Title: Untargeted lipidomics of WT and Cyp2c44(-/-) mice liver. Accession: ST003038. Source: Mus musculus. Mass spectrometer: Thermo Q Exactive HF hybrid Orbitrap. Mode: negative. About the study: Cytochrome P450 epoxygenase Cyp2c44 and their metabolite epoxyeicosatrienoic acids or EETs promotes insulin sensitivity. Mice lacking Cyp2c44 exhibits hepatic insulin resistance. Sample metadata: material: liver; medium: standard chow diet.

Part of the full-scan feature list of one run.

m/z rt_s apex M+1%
449.2043 90 1.2e6 -
433.1727 90 1.2e6 -
459.1880 90 1.2e6 27
433.2449 90 1.2e6 -
403.1980 91 2.8e6 25
283.1192 91 2.6e6 -
433.2087 91 2.0e6 21
215.0926 91 1.9e6 -
461.2403 91 1.8e6 24
435.1882 91 1.7e6 24
461.2038 91 1.6e6 25
489.2349 91 1.5e6 25
371.1719 91 1.4e6 -
429.2137 91 1.4e6 25
487.2189 91 1.3e6 25
443.1931 91 1.3e6 24
399.1668 91 1.3e6 26
405.2139 91 1.3e6 -
503.2505 91 1.2e6 27
435.2245 91 1.2e6 25
213.1135 92 5.0e7 12
471.2237 92 1.8e6 25
459.2245 92 1.8e6 27
281.1016 92 1.8e6 -
529.2650 92 1.4e6 27
515.2496 92 1.3e6 25
485.2396 92 1.3e6 32
501.2346 92 1.2e6 27
299.1508 92 1.2e6 -
517.2655 92 1.2e6 -
363.2033 92 1.2e6 21
419.1933 97 3.3e6 -
463.2197 97 1.3e6 -
447.2245 98 1.9e6 22
477.2348 98 1.9e6 21
201.1136 99 2.2e6 -
275.1140 99 2.2e6 -
431.2292 99 1.7e6 24
533.3135 100 3.9e6 32
505.2662 100 1.3e6 30
391.2135 104 1.7e6 -
391.1626 105 2.5e6 -
259.1190 105 2.3e6 -
533.3135 109 4.7e6 33
453.2867 110 8.2e6 26
221.0823 110 1.7e6 -
451.2711 116 2.6e6 29
272.9595 116 1.4e6 -
253.1450 119 1.2e6 -
293.1767 122 7.9e6 18
499.3083 122 2.0e6 32
387.2877 122 1.9e6 -
309.1720 122 1.2e6 -
255.8229 130 1.7e6 -
257.8198 130 1.7e6 -
239.1295 143 2.8e6 14
361.2397 166 1.5e6 24
568.2685 198 1.5e6 33
498.2637 204 1.3e6 28
619.2893 207 2.3e6 32
317.2130 211 1.4e6 21
343.2287 220 5.6e6 24
383.2812 221 1.5e6 24
619.2893 222 1.2e6 35
295.2286 228 5.2e6 20
434.2377 228 1.5e6 27
432.2219 230 3.5e6 27
319.2284 234 4.9e6 22
612.3304 237 7.7e7 34
1179.6637 237 1.8e6 70
410.2375 240 2.5e6 24
297.2441 241 1.8e6 20
386.2377 243 3.5e6 20
1049.5645 244 4.0e6 58
524.2785 246 1.2e8 30
538.3150 247 3.1e6 27
1067.6109 247 1.5e6 61
588.3305 249 3.9e7 33
612.3302 250 3.3e7 34
355.2859 251 1.7e6 24
319.2283 254 6.6e6 22
564.3303 255 6.7e7 31
450.2630 255 1.7e6 27
1083.6636 255 1.2e6 61
1043.6114 256 2.1e6 60
524.2785 257 7.9e7 30
500.2789 257 4.3e7 28
1025.5647 257 1.5e6 51
1049.5646 257 1.3e6 60
614.3462 262 2.5e6 33
476.2787 263 1.7e7 25
588.3308 263 1.6e7 32
500.2789 270 2.4e7 28
526.2943 270 3.8e6 28
564.3305 271 3.8e7 31
367.2859 273 2.1e6 24
526.3154 274 2.4e6 28
476.2788 279 1.3e7 26
319.2287 279 1.7e6 23
456.3338 280 1.4e6 28
590.3466 282 6.8e6 33
343.2286 282 3.6e6 25
526.2946 282 1.7e6 29
362.2381 284 3.0e6 19
502.2952 291 2.7e6 29
590.3467 297 2.5e6 32
540.3314 299 2.9e7 28
388.2536 299 3.0e6 23
425.3283 303 2.0e6 29
502.2949 304 1.5e6 26
452.2791 307 1.1e7 23
397.3330 307 1.4e6 29
573.3897 310 1.3e6 31
566.3461 312 3.1e7 30
295.2284 312 9.2e6 21
1061.6791 313 1.9e6 56
480.3098 314 4.1e6 26
608.3183 314 2.0e6 33
537.2241 314 1.6e6 -
543.4650 314 1.5e6 -
540.3311 315 3.8e8 28
1035.6638 315 3.3e7 54
1530.9960 315 4.3e6 80
530.3028 315 1.8e6 27
473.2829 316 1.1e7 31
345.2440 317 1.6e6 28
528.3106 317 1.5e6 31
624.3517 320 9.3e6 32
339.2909 320 4.5e6 22
642.3619 320 1.5e6 32
478.2941 321 7.4e6 26
712.4048 321 2.3e6 32
452.2788 323 2.0e8 24
905.5648 323 1.0e7 47
573.3898 324 1.5e7 30
397.3328 324 2.7e6 24
980.6710 324 1.2e6 60
638.3674 326 2.9e6 35
973.6270 326 2.6e6 53
458.3488 326 1.4e6 30
592.3619 326 1.2e6 30
566.3462 327 5.2e7 31
295.2284 327 1.4e6 20
536.2999 328 9.2e6 27
369.3015 328 1.8e6 24
554.3095 328 1.4e6 30
485.3376 331 5.1e6 25
411.3486 333 1.7e6 29
752.4362 333 1.3e6 37
478.2942 334 9.8e7 26
957.5958 334 3.0e6 53
562.3150 336 2.6e6 27
325.2181 336 1.4e6 -
409.3331 337 2.8e6 28
592.3624 338 2.0e6 35
650.3678 338 1.3e6 36
664.3838 340 2.4e6 37
339.2337 340 2.1e6 24
554.3467 341 5.2e6 30
301.2182 344 3.9e7 22
603.4423 344 4.7e6 -
526.3522 344 3.9e6 30
401.1433 344 3.1e6 30
467.3748 344 2.1e6 31
578.3103 344 1.5e6 26
525.4167 344 1.3e6 30
453.3594 344 1.3e6 34
383.3176 344 1.2e6 28
271.2282 346 1.2e7 17
504.3104 346 1.7e6 33
564.3310 346 1.2e6 -
356.2812 346 1.2e6 -
410.2743 347 1.7e6 31
436.2839 348 3.3e6 47
599.3202 349 4.1e7 31
554.3463 349 1.8e7 29
524.2998 351 9.9e6 28
785.4102 351 1.3e6 37
339.2335 352 1.7e7 25
552.3679 352 2.4e6 30
390.2692 354 2.5e7 23
474.3018 354 5.6e6 -
377.1435 354 2.5e6 27
697.3572 355 4.8e6 38
467.3746 355 4.2e6 30
399.2758 355 1.8e6 22
466.2944 357 1.1e7 25
297.2443 358 1.2e7 20
534.3207 359 4.2e6 29
277.2177 359 2.9e6 20
618.3947 360 1.5e7 39
362.1553 360 1.1e7 20
664.4005 360 5.4e6 39
275.0863 360 2.5e6 14
259.0912 360 1.9e6 14
303.0817 360 1.6e6 -
271.2282 362 2.2e6 17
511.3050 362 1.4e6 28
450.3019 365 4.9e6 -
378.3019 365 3.6e6 -
508.3047 365 2.0e6 -
425.3281 365 1.3e6 25
568.3617 366 2.2e7 29
440.3173 366 1.5e7 34
427.1584 366 4.9e6 33
326.2709 366 3.9e6 -
439.3798 366 3.7e6 30
522.3205 366 2.2e6 -
387.2759 366 2.2e6 27
525.4164 366 1.6e6 30
754.3919 366 1.4e6 46
551.4325 366 1.4e6 -
327.2336 367 7.0e8 24
655.4728 367 1.6e8 48
373.2388 367 1.1e7 24
283.2434 367 7.3e6 26
850.5977 367 2.7e6 75
395.2205 367 2.6e6 22
323.2601 367 2.2e6 -
409.2632 368 5.3e6 -
231.9317 368 1.7e6 -
426.3021 369 1.4e7 29
363.2105 369 7.6e6 23
437.3641 369 2.5e6 32
481.3903 369 1.8e6 33
366.3015 369 1.6e6 -
273.0983 369 1.2e6 13
297.2443 370 5.4e6 18
538.3159 372 1.6e6 -
449.3643 372 1.3e6 29
618.3949 373 4.6e6 40
480.3101 375 2.0e7 26
381.3381 375 5.6e6 26
652.3833 376 2.6e6 35
568.3617 377 2.9e8 30
1091.7262 377 2.0e7 59
508.3411 377 2.7e6 23
636.3492 377 1.6e6 32
558.3341 379 1.4e6 -
607.4730 380 5.7e7 45
439.3796 380 6.4e6 28
339.2100 380 3.1e6 -
386.2739 380 3.1e6 27
553.4483 380 1.2e6 35
303.2336 381 3.0e8 22
392.3176 381 9.5e6 27
349.2389 381 5.6e6 24
403.1590 381 2.3e6 28
465.3951 381 2.1e6 31
469.3903 381 1.4e6 -
411.3485 382 6.7e6 28
453.3956 382 6.0e6 33
594.3777 382 2.8e6 32
495.4058 382 2.5e6 33
666.3991 382 2.1e6 39
463.3799 382 1.2e6 30
564.3306 383 5.0e6 29
297.2443 383 2.5e6 18
412.2898 384 2.1e6 -
480.3099 385 2.6e8 26
961.6272 385 1.5e7 50
329.2492 385 1.0e7 24
451.3798 385 5.0e6 27
429.1746 385 1.5e6 -
662.4399 386 2.0e6 39
772.4776 386 1.8e6 49
313.2392 389 1.4e8 20
437.2912 389 1.4e7 28
439.3073 389 7.7e6 27
255.2330 389 7.1e6 19
506.3252 389 5.3e6 27
469.3177 389 2.4e6 30
548.2976 389 1.2e6 28
279.2333 389 1.1e8 20
559.4730 389 1.8e7 41
325.2391 389 8.7e6 23
395.3534 389 7.8e6 27
379.1589 389 4.5e6 27
401.2913 389 2.7e6 -
578.3463 389 2.4e6 28
609.5102 389 1.8e6 45
245.1032 389 1.8e6 -
881.4982 389 1.7e6 49
523.4370 389 1.7e6 34
692.4150 389 1.7e6 49
459.2972 389 1.6e6 -
567.4631 389 1.6e6 40
593.4788 389 1.6e6 45
487.3279 389 1.5e6 26
285.2438 389 1.4e6 -
485.3120 389 1.4e6 -
231.9318 389 1.4e6 -
455.4115 389 1.3e6 29
273.0982 389 1.3e6 -
465.3952 389 1.3e6 32
501.3074 389 1.2e6 -
445.2812 391 4.2e6 26
399.2758 392 2.1e6 -
397.3697 392 1.9e6 26
443.3020 392 1.5e6 -
417.2864 392 1.3e6 23
369.2652 393 5.8e6 23
339.2546 393 3.5e6 23
409.2967 394 3.6e7 27
425.3645 394 3.2e6 28
354.3021 394 2.1e6 -
523.2894 395 1.7e6 -
461.3282 399 4.5e6 31
402.3021 399 2.8e6 28
329.2495 400 2.9e6 27
381.2655 400 1.9e6 23
380.3178 400 1.2e6 -
299.2600 401 4.4e6 19
355.2652 401 2.2e6 25
554.3829 401 1.9e6 30
582.3779 402 9.1e6 31
383.2813 402 1.9e6 -
848.5311 402 1.7e6 49
459.2890 403 4.5e6 27
509.4216 403 4.4e6 31
428.3177 403 3.1e6 29
305.2495 403 2.9e6 22
469.3175 403 2.3e6 27
411.3125 403 1.7e6 -
486.3075 403 1.5e6 23
708.4883 403 1.5e6 45
464.3150 404 4.1e6 30
874.5472 404 1.9e6 49
551.3301 406 1.2e6 35
494.3259 409 6.3e6 29
368.3177 409 4.4e6 25
466.3307 409 2.4e6 26
459.2886 410 2.4e6 27
786.4939 412 6.9e6 46
485.3128 412 1.6e6 -
299.2600 413 3.0e6 22
394.3333 414 2.3e6 27
331.2652 415 3.2e6 24
497.4220 415 1.2e6 -
834.5513 417 4.4e6 45
481.4267 419 5.6e6 35
469.3174 420 1.7e7 29
423.3852 420 1.1e7 30
405.3017 420 4.7e6 29
453.3231 420 3.0e6 26
341.3067 420 2.6e6 22
353.2705 420 2.0e6 24
882.5519 420 1.7e6 55
826.4883 420 1.4e6 48
425.4021 420 1.3e6 38
722.5035 420 1.2e6 49
495.4426 421 3.9e6 37
511.4731 422 4.9e6 -
537.4530 422 2.6e6 36
255.2331 423 3.0e7 18
453.3955 423 1.6e7 29
357.2806 423 1.4e7 27
596.3933 423 1.2e7 35
493.4267 423 5.0e6 36
339.2546 423 4.1e6 22
301.2391 423 3.7e6 -
511.4375 423 1.7e6 -
537.4889 423 1.6e6 -
403.2709 423 1.5e6 24
665.4267 423 1.2e6 36
488.3418 424 1.4e6 -
462.3268 425 1.4e6 -
833.5396 425 1.2e6 -
281.2490 426 7.2e7 20
563.5043 426 1.2e7 40
327.2547 426 8.3e6 23
794.4986 426 4.2e6 52
627.4052 426 3.5e6 -
355.3224 426 2.3e6 23
491.3205 426 2.3e6 28
367.2859 426 2.0e6 23
813.4730 426 1.9e6 45
787.4573 426 1.5e6 -
601.4114 426 1.5e6 -
663.4110 426 1.5e6 35
497.4585 426 1.3e6 40
525.4533 426 1.2e6 45
465.3045 427 7.2e8 31
381.1744 427 3.6e6 29
858.5516 427 1.9e6 53
299.2598 427 1.4e6 -
437.4006 428 2.0e6 32
533.2919 428 1.4e6 -
508.3412 430 4.6e6 28
832.5363 430 2.5e6 -
863.4872 430 1.5e6 59
393.2786 431 4.4e6 -
341.2704 431 3.3e6 23
437.3277 431 1.6e6 -
395.2748 431 1.3e6 -
810.4937 431 1.2e6 46
736.5199 433 1.8e8 48
762.5351 433 2.2e7 51
467.4109 433 2.3e6 30
933.5348 433 1.4e6 59
